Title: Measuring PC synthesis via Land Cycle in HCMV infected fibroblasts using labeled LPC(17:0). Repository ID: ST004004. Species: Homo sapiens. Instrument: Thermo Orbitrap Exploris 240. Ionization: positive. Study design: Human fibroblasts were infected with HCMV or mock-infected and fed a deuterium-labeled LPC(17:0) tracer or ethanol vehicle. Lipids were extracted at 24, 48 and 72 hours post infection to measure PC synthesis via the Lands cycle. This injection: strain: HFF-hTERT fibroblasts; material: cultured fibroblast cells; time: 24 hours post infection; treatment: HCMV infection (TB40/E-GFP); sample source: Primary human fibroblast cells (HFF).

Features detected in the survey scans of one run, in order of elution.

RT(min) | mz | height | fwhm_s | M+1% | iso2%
8.09 | 868.556 | 2.8e5 | 11 | - | -
8.09 | 843.663 | 2.8e5 | 16 | - | -
8.09 | 826.571 | 2.4e5 | 10 | - | -
8.09 | 704.558 | 1.7e5 | 8 | - | -
8.09 | 960.733 | 1.4e5 | 4 | - | -
8.10 | 773.652 | 4.3e5 | 11 | 63 | -
8.10 | 549.488 | 1.7e5 | 5 | - | -
8.10 | 635.465 | 1.1e5 | 7 | - | -
8.10 | 822.653 | 1.0e5 | 11 | - | -
8.12 | 580.566 | 2.8e5 | 4 | - | -
8.12 | 602.548 | 2.0e5 | 3 | - | -
8.12 | 883.616 | 1.3e5 | 15 | - | -
8.12 | 861.616 | 1.0e5 | 4 | - | -
8.13 | 706.574 | 1.7e5 | 4 | - | -
8.13 | 872.567 | 1.0e5 | 11 | - | -
8.14 | 581.561 | 4.0e5 | 3 | - | -
8.14 | 682.681 | 3.1e5 | 4 | 40 | -
8.14 | 1185.803 | 1.8e5 | 5 | - | -
8.16 | 780.589 | 4.5e5 | 10 | 53 | -
8.16 | 758.605 | 3.9e5 | 20 | 54 | -
8.16 | 1162.818 | 2.5e5 | 5 | 103 | -
8.16 | 888.586 | 2.3e5 | 6 | 64 | -
8.16 | 761.712 | 1.9e5 | 5 | - | -
8.16 | 799.541 | 1.3e5 | 11 | - | -
8.16 | 946.740 | 1.2e5 | 3 | - | -
8.16 | 824.554 | 9.3e4 | 6 | - | -
8.16 | 803.575 | 8.8e4 | 8 | - | -
8.16 | 563.414 | 5.6e4 | 7 | - | -
8.17 | 577.480 | 5.1e5 | 4 | 46 | -
8.17 | 572.525 | 4.6e5 | 4 | 54 | -
8.17 | 537.487 | 4.0e5 | 4 | 42 | -
8.17 | 656.618 | 2.3e5 | 4 | 59 | -
8.17 | 774.538 | 2.1e5 | 7 | - | -
8.17 | 918.708 | 1.8e5 | 4 | - | -
8.17 | 736.506 | 1.7e5 | 5 | - | -
8.17 | 682.574 | 1.3e5 | 4 | - | -
8.17 | 638.572 | 1.1e5 | 9 | - | -
8.17 | 1062.627 | 1.0e5 | 3 | - | -
8.17 | 642.342 | 8.2e4 | 25 | - | -
8.17 | 940.556 | 7.7e4 | 7 | - | -
8.18 | 652.671 | 3.6e5 | 4 | 41 | -
8.18 | 587.548 | 2.7e5 | 4 | - | -
8.18 | 694.495 | 2.4e5 | 4 | - | -
8.18 | 801.674 | 2.2e5 | 11 | - | -
8.18 | 808.654 | 1.3e5 | 6 | - | -
8.18 | 842.589 | 1.1e5 | 15 | - | -
8.18 | 279.093 | 1.1e5 | 15 | - | -
8.18 | 849.617 | 8.8e4 | 12 | - | -
8.20 | 784.621 | 4.4e5 | 15 | 42 | -
8.20 | 821.650 | 2.2e5 | 10 | - | -
8.20 | 603.534 | 1.2e5 | 8 | - | -
8.20 | 674.504 | 8.0e4 | 6 | - | -
8.21 | 752.555 | 3.8e5 | 6 | 64 | -
8.21 | 802.571 | 1.7e5 | 9 | - | -
8.21 | 865.650 | 1.6e5 | 16 | - | -
8.21 | 699.255 | 1.1e5 | 17 | - | -
8.23 | 615.496 | 2.1e5 | 7 | 44 | -
8.23 | 610.540 | 2.1e5 | 8 | 43 | -
8.23 | 575.503 | 2.1e5 | 6 | 47 | -
8.23 | 853.648 | 1.3e5 | 21 | 58 | -
8.23 | 286.301 | 7.2e4 | 7 | - | -
8.23 | 668.582 | 6.8e4 | 8 | - | -
8.23 | 714.587 | 6.1e4 | 3 | - | -
8.24 | 792.670 | 4.0e5 | 3 | 54 | -
8.24 | 842.563 | 2.7e5 | 5 | 66 | -
8.24 | 911.801 | 1.8e5 | 3 | 84 | -
8.24 | 694.634 | 1.6e5 | 6 | - | -
8.24 | 630.618 | 1.4e5 | 3 | - | -
8.24 | 876.669 | 1.2e5 | 3 | - | -
8.24 | 837.683 | 1.1e5 | 12 | - | -
8.24 | 786.625 | 7.0e4 | 6 | - | -
8.24 | 916.600 | 6.6e4 | 4 | - | -
8.24 | 640.551 | 5.3e4 | 10 | - | -
8.25 | 1295.364 | 1.6e5 | 3 | 77 | -
8.25 | 521.366 | 8.0e4 | 8 | - | -
8.25 | 393.291 | 6.1e4 | 7 | - | -
8.25 | 514.395 | 5.3e4 | 4 | - | -
8.27 | 756.589 | 2.7e5 | 11 | 59 | -
8.27 | 825.683 | 2.4e5 | 11 | 54 | -
8.27 | 804.589 | 9.8e4 | 4 | - | -
8.27 | 904.600 | 9.1e4 | 18 | - | -
8.28 | 761.624 | 3.4e5 | 18 | - | -
8.28 | 864.646 | 2.3e5 | 17 | - | -
8.28 | 790.654 | 1.2e5 | 12 | - | -
8.28 | 507.366 | 8.7e4 | 10 | - | -
8.29 | 598.540 | 3.2e5 | 7 | 39 | -
8.29 | 775.668 | 2.2e5 | 11 | 49 | -
8.29 | 790.572 | 2.1e5 | 6 | 55 | -
8.29 | 682.634 | 2.1e5 | 7 | 46 | -
8.29 | 604.564 | 2.1e5 | 4 | - | -
8.29 | 660.556 | 9.7e4 | 3 | - | -
8.31 | 603.496 | 3.0e5 | 7 | 45 | -
8.31 | 563.503 | 2.0e5 | 7 | 36 | -
8.31 | 783.654 | 1.6e5 | 15 | - | -
8.31 | 812.554 | 1.0e5 | 4 | - | -
8.31 | 626.587 | 9.4e4 | 7 | - | -
8.31 | 593.466 | 5.8e4 | 7 | - | -
8.32 | 809.650 | 4.0e5 | 11 | 58 | -
8.32 | 1150.818 | 1.8e5 | 4 | 67 | -
8.32 | 762.625 | 1.4e5 | 15 | - | -
